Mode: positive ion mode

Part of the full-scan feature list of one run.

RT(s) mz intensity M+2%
1025 517.425 2.1e2 -
1025 531.429 2.1e2 -
1025 468.392 2.0e2 -
1025 527.428 1.7e2 -
1025 659.530 1.6e2 -
1025 551.482 2.2e2 -
1025 634.589 1.7e2 -
1025 633.548 1.6e2 -
1026 482.406 2.3e2 -
1026 564.524 1.9e2 -
1026 566.541 1.8e2 -
1026 569.463 1.6e2 -
1026 635.552 1.6e2 -
1026 484.378 2.9e2 -
1026 528.408 2.7e2 -
1026 521.461 2.0e2 -
1026 615.501 1.7e2 -
1027 524.474 2.1e2 -
1027 578.533 2.1e2 -
1027 620.570 2.0e2 -
1027 617.508 1.8e2 -
1027 587.477 1.8e2 -
1027 559.464 1.8e2 -
1027 531.442 2.2e2 -
1027 577.493 2.0e2 -
1028 573.465 2.4e2 -
1028 517.421 2.1e2 -
1028 562.502 1.9e2 -
1028 523.475 1.8e2 -
1028 513.408 1.7e2 -
1028 467.413 1.6e2 -
1028 587.487 1.6e2 -
1029 632.564 2.0e2 -
1029 556.445 1.8e2 -
1029 459.346 1.8e2 -
1029 608.560 2.3e2 -
1029 454.373 2.3e2 -
1029 482.411 2.1e2 -
1029 590.532 2.0e2 -
1029 574.484 2.0e2 -
